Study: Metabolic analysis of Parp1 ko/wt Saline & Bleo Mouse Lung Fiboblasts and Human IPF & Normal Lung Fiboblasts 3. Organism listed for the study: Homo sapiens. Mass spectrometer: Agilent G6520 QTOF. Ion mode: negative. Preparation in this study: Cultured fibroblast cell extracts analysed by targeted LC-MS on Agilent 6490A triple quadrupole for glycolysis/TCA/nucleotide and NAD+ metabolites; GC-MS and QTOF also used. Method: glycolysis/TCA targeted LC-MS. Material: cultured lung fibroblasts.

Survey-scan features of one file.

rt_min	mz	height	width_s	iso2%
2.25	867.594	1.8e3	29	-
2.26	418.110	1.3e4	37	37
2.26	165.040	9.2e3	38	-
2.26	313.077	7.8e3	38	-
2.26	473.217	5.7e3	35	-
2.26	185.111	3.5e3	29	-
2.26	536.503	2.7e3	26	-
2.26	341.305	2.4e3	22	-
2.26	297.047	2.4e3	34	-
2.26	151.057	1.8e3	14	-
2.28	239.157	5.5e3	32	-
2.33	205.159	2.2e3	31	-
2.38	224.028	2.1e3	40	-
2.40	239.060	1.2e4	39	-
2.51	232.043	6.1e3	18	-
2.51	151.054	2.7e3	14	-
2.55	93.034	2.8e3	17	-
2.56	123.044	9.0e4	19	-
2.56	121.029	4.1e4	19	-
2.56	199.076	1.9e4	11	-
2.56	421.139	3.0e3	44	-
2.58	115.075	1.9e3	153	-
2.60	727.992	1.4e4	26	-
2.60	827.985	4.4e3	30	-
2.60	581.956	3.7e3	26	-
2.60	281.051	2.7e3	36	-
2.60	755.983	2.7e3	23	-
2.60	715.972	2.4e3	19	-
2.60	766.521	1.9e3	43	-
2.61	955.972	3.4e5	26	32
2.61	119.036	2.3e5	27	-
2.61	996.010	1.6e5	90	-
2.61	409.310	1.7e4	7	7
2.61	940.000	1.4e4	18	4
2.61	966.996	1.2e4	124	-
2.61	982.996	1.2e4	124	-
2.61	855.976	9.7e3	26	37
2.61	896.016	4.8e3	35	-
2.61	1033.987	2.7e3	195	-
2.61	150.933	2.1e3	14	-
2.61	1005.970	2.1e3	26	-
2.63	693.970	1.8e3	37	-
2.65	105.034	2.0e3	23	-
2.65	235.179	1.8e3	43	-
2.66	151.044	4.8e3	6	-
2.66	335.127	4.1e3	9	-
2.66	566.380	3.8e3	9	19
2.66	698.557	3.7e3	6	20
2.66	818.592	3.6e3	10	-
2.66	227.071	3.4e3	12	-
2.66	540.362	2.8e3	10	-
2.66	758.574	2.2e3	8	-
2.66	401.114	1.9e3	17	-
2.66	556.321	1.9e3	11	-
2.68	229.086	7.6e4	10	2
2.68	734.532	1.2e4	11	50
2.68	761.579	8.2e3	9	23
2.68	233.154	6.3e3	10	-
2.68	580.360	2.8e3	10	-
2.68	852.609	2.6e3	10	-
2.68	804.600	2.4e3	9	-
2.68	542.337	2.2e3	11	-
2.68	826.588	2.0e3	11	-
2.70	153.055	4.2e4	18	-
2.70	365.138	7.3e3	14	-
2.70	554.344	4.3e3	10	-
2.70	582.375	2.5e3	9	-
2.70	844.629	2.3e3	13	72
2.71	259.097	1.0e5	11	2
2.71	737.533	5.1e3	14	-
2.71	792.560	3.8e3	16	50
2.71	241.089	3.5e3	15	-
2.71	211.077	3.2e3	12	-
2.71	778.573	2.2e3	19	-
2.71	134.046	2.2e3	44	-
2.71	530.301	2.2e3	10	-
2.71	257.079	2.1e3	12	-
2.73	295.072	5.7e3	12	-
2.73	791.548	2.6e3	16	-
2.75	293.054	2.0e3	19	-
2.76	150.001	8.5e3	10	-
2.76	135.044	4.7e3	15	-
2.78	256.236	2.0e3	22	-
2.78	297.068	1.8e3	13	-
2.80	774.542	3.4e3	16	-
2.80	776.559	2.9e3	16	-
2.80	720.497	2.2e3	14	-
2.81	764.523	1.8e4	14	-
2.81	748.527	1.1e4	14	-
2.81	746.512	7.2e3	14	-
2.81	750.539	6.8e3	16	39
2.81	772.527	3.2e3	14	-
2.81	739.516	3.0e3	13	-
2.81	788.526	2.1e3	13	-
2.83	766.537	3.4e4	15	17
2.83	722.511	1.2e4	13	26
2.83	239.071	3.0e3	17	-
2.83	762.518	3.0e3	7	-
2.83	271.096	2.7e3	17	-
2.85	289.107	5.4e4	15	3
2.85	431.124	2.9e3	16	37
2.85	742.538	1.8e3	23	-
2.86	325.084	8.1e3	15	-
2.86	395.149	7.9e3	18	-
2.86	738.511	6.1e3	14	-
2.86	327.081	2.8e3	16	-
2.93	245.077	2.8e3	60	-
2.96	264.159	1.9e3	13	-
2.98	183.067	1.8e3	24	-
3.05	461.136	1.8e3	19	-
3.08	319.118	9.8e3	20	-
3.08	425.159	5.9e3	18	-
3.10	355.094	2.9e3	19	-
3.11	388.154	2.3e3	17	-
3.11	935.964	2.1e3	3	-
3.11	261.060	2.0e3	20	-
3.11	227.201	1.8e3	68	-
3.13	279.038	4.0e3	40	-
3.15	281.045	2.0e3	8	-
3.18	561.380	2.1e3	13	-
3.20	243.062	4.1e3	41	-
3.30	865.501	3.6e4	15	-
3.30	867.515	2.8e4	15	-
3.30	869.529	1.2e4	15	-
3.30	839.486	6.3e3	16	-
3.30	847.545	2.9e3	15	26
3.31	841.501	3.1e4	15	-
3.31	843.515	2.2e4	15	-
3.31	845.529	9.1e3	17	-
3.35	819.516	5.3e4	16	-
3.35	817.501	2.5e4	17	-
3.35	821.529	2.2e4	17	27
3.35	815.484	4.2e3	15	-
3.35	840.489	3.3e3	16	-
3.38	793.501	1.8e4	17	-
3.40	795.516	2.4e4	17	-
3.40	791.485	1.0e4	15	-
3.40	489.278	2.2e3	17	-
3.40	805.501	2.2e3	19	-
3.41	789.474	1.8e3	10	-
3.43	480.307	1.2e4	18	7
3.43	769.501	6.7e3	23	-
3.43	462.297	2.6e3	19	-
3.43	130.063	2.2e3	20	-
3.46	767.505	4.3e3	14	-
3.46	455.183	2.9e3	15	-
3.46	799.545	2.2e3	24	-
3.48	771.516	1.4e4	25	-
3.48	473.281	4.6e3	15	-
3.50	478.292	7.6e3	18	-
3.50	743.486	2.9e3	23	-
3.51	500.276	4.7e3	17	-
3.51	351.220	2.3e3	17	-
3.53	436.281	3.4e3	19	-
3.53	759.518	1.9e3	33	-
3.55	335.224	6.2e3	17	-
3.56	421.225	2.7e5	16	7
3.56	321.209	8.2e3	16	-
3.56	746.505	5.1e3	35	-
3.56	465.304	4.4e3	11	-
3.56	452.278	2.2e3	20	-
3.58	465.301	4.4e3	13	-
3.60	337.206	3.4e3	17	-
3.60	381.231	2.1e3	17	-
3.61	261.061	2.8e3	14	-
3.61	151.058	2.5e3	58	-
3.63	450.262	1.8e3	13	-
3.66	307.193	5.8e3	18	-
3.66	367.215	3.6e3	18	-
3.66	429.078	2.1e3	14	-
3.68	775.545	2.0e4	30	13
3.68	761.534	3.2e3	26	-
3.70	773.532	4.4e4	27	-
3.70	411.241	1.8e3	20	-
3.71	293.178	3.2e4	16	7
3.71	745.500	1.1e4	33	-
3.71	719.485	6.8e3	24	-
3.71	353.201	5.5e3	19	-
3.71	323.190	5.4e3	19	-
3.71	435.205	5.2e3	20	-
3.71	113.023	3.8e3	129	-
3.73	747.517	7.5e4	24	12
3.73	309.173	8.2e3	19	-
3.73	733.502	2.2e3	25	-
3.75	397.225	3.0e3	19	-
3.75	171.137	2.1e3	189	-
3.76	720.489	3.2e3	25	-
3.80	279.163	3.0e4	18	7
3.83	339.199	2.2e4	18	7
3.83	250.144	2.7e3	16	-
3.83	349.205	1.8e3	18	-
3.85	265.147	1.2e5	19	-
3.86	327.184	2.7e3	15	-
3.88	381.372	2.5e3	22	-
3.90	437.221	3.3e3	32	-
3.90	367.357	2.2e3	23	-
3.91	267.146	7.0e3	20	-
3.93	325.183	3.8e4	20	-
3.95	339.324	2.1e3	24	-
3.98	218.034	1.8e3	39	-
